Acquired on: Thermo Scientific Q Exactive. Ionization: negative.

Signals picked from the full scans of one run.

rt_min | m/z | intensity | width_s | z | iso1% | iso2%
5.17 | 95.025 | 1.8e5 | 177 | - | - | -
5.17 | 262.069 | 1.6e5 | 42 | - | - | -
5.17 | 211.097 | 1.3e5 | 5 | - | - | -
5.17 | 207.990 | 8.5e4 | 79 | - | - | -
5.17 | 165.040 | 7.2e4 | 7 | - | - | -
5.17 | 159.102 | 6.7e4 | 25 | - | - | -
5.17 | 246.003 | 6.3e4 | 19 | - | - | -
5.17 | 183.102 | 6.0e4 | 154 | - | - | -
5.17 | 173.118 | 5.5e4 | 91 | - | - | -
5.17 | 215.092 | 5.5e4 | 21 | - | - | -
5.17 | 119.050 | 4.9e4 | 12 | - | - | -
5.18 | 120.035 | 2.9e5 | 109 | - | - | -
5.18 | 98.967 | 2.5e5 | 16 | - | - | -
5.18 | 145.051 | 2.0e5 | 188 | - | - | -
5.18 | 164.035 | 8.5e4 | 74 | - | - | -
5.18 | 167.071 | 7.2e4 | 31 | - | - | -
5.18 | 100.023 | 6.6e4 | 13 | - | - | -
5.18 | 147.066 | 4.5e4 | 56 | - | - | -
5.19 | 116.973 | 1.8e5 | 34 | - | - | -
5.19 | 118.970 | 6.2e4 | 31 | - | - | -
5.19 | 126.936 | 6.0e4 | 9 | - | - | -
5.20 | 116.031 | 2.3e5 | 13 | - | - | -
5.20 | 195.811 | 7.5e4 | 14 | - | - | -
5.20 | 305.172 | 6.8e4 | 9 | - | - | -
5.20 | 145.087 | 6.7e4 | 71 | - | - | -
5.21 | 198.075 | 2.3e5 | 28 | - | - | -
5.21 | 228.160 | 1.6e5 | 15 | 1 | 16 | -
5.21 | 290.103 | 1.6e5 | 5 | - | - | -
5.21 | 228.084 | 1.2e5 | 5 | - | - | -
5.21 | 173.045 | 5.9e4 | 18 | - | - | -
5.21 | 199.805 | 5.3e4 | 11 | - | - | -
5.21 | 343.187 | 4.9e4 | 4 | - | - | -
5.21 | 198.090 | 4.7e4 | 4 | - | - | -
5.22 | 352.122 | 8.1e4 | 5 | - | - | -
5.23 | 197.808 | 9.2e4 | 14 | - | - | -
5.24 | 118.076 | 1.0e5 | 35 | - | - | -
5.25 | 134.866 | 3.2e5 | 29 | - | - | -
5.26 | 165.019 | 2.6e5 | 15 | - | - | -
5.26 | 197.020 | 4.9e4 | 88 | - | - | -
5.27 | 136.863 | 2.4e5 | 28 | - | - | -
5.27 | 116.032 | 2.1e5 | 5 | - | - | -
5.27 | 117.056 | 1.8e5 | 68 | - | - | -
5.27 | 187.097 | 1.5e5 | 16 | - | - | -
5.27 | 123.963 | 8.4e4 | 4 | - | - | -
5.27 | 176.983 | 4.6e4 | 6 | - | - | -
5.28 | 122.025 | 9.9e4 | 39 | - | - | -
5.28 | 162.839 | 8.1e4 | 13 | - | - | -
5.28 | 214.145 | 7.1e4 | 19 | - | - | -
5.28 | 180.923 | 5.4e4 | 18 | - | - | -
5.29 | 141.071 | 1.5e5 | 13 | - | - | -
5.29 | 106.024 | 9.9e4 | 11 | - | - | -
5.29 | 117.069 | 9.0e4 | 34 | - | - | -
5.29 | 143.915 | 8.8e4 | 16 | - | - | -
5.29 | 99.926 | 8.3e4 | 17 | - | - | -
5.29 | 136.892 | 6.3e4 | 15 | - | - | -
5.30 | 79.957 | 1.6e5 | 30 | - | - | -
5.30 | 135.045 | 1.3e5 | 4 | - | - | -
5.30 | 189.858 | 5.5e4 | 12 | - | - | -
5.31 | 118.993 | 2.1e5 | 6 | - | - | -
5.31 | 140.963 | 1.5e5 | 6 | - | - | -
5.31 | 146.908 | 8.9e4 | 9 | - | - | -
5.31 | 269.964 | 5.0e4 | 9 | - | - | -
5.32 | 127.897 | 2.9e5 | 45 | - | - | -
5.32 | 181.009 | 1.0e5 | 38 | - | - | -
5.32 | 214.880 | 4.4e4 | 11 | - | - | -
5.33 | 209.949 | 2.9e5 | 10 | 1 | 12 | 15
5.33 | 116.112 | 2.0e5 | 12 | - | - | -
5.33 | 134.895 | 1.7e5 | 17 | - | - | -
5.33 | 355.981 | 1.1e5 | 9 | - | - | -
5.33 | 157.050 | 8.8e4 | 48 | - | - | -
5.33 | 160.842 | 7.4e4 | 14 | - | - | -
5.33 | 418.000 | 7.0e4 | 8 | - | - | -
5.33 | 288.013 | 6.0e4 | 19 | - | - | -
5.33 | 132.982 | 5.8e4 | 17 | - | - | -
5.34 | 206.010 | 3.4e5 | 19 | - | - | -
5.34 | 236.971 | 1.9e5 | 47 | - | - | -
5.34 | 116.032 | 1.7e5 | 6 | - | - | -
5.34 | 136.862 | 8.7e4 | 26 | - | - | -
5.34 | 310.996 | 5.5e4 | 10 | - | - | -
5.34 | 130.992 | 4.4e4 | 19 | - | - | -
5.36 | 114.936 | 1.7e5 | 36 | - | - | -
5.36 | 243.160 | 5.1e4 | 46 | - | - | -
5.37 | 140.963 | 1.5e5 | 11 | - | - | -
5.37 | 187.861 | 8.0e4 | 13 | - | - | -
5.37 | 155.874 | 7.6e4 | 34 | - | - | -
5.37 | 165.040 | 6.0e4 | 5 | - | - | -
5.37 | 256.995 | 4.4e4 | 16 | - | - | -
5.38 | 254.981 | 2.6e5 | 16 | - | - | -
5.38 | 174.992 | 1.7e5 | 44 | - | - | -
5.38 | 143.021 | 1.7e5 | 57 | - | - | -
5.38 | 105.954 | 1.0e5 | 24 | - | - | -
5.38 | 235.953 | 4.7e4 | 11 | - | - | -
5.39 | 135.045 | 1.3e5 | 5 | - | - | -
5.39 | 116.935 | 8.2e4 | 45 | - | - | -
5.42 | 106.986 | 1.3e5 | 46 | - | - | -
5.42 | 96.962 | 4.6e4 | 5 | - | - | -
5.43 | 304.071 | 2.4e5 | 9 | 1 | 9 | -
5.43 | 119.077 | 2.2e5 | 9 | - | - | -
5.43 | 237.091 | 1.5e5 | 12 | - | - | -
5.43 | 135.045 | 1.2e5 | 3 | - | - | -
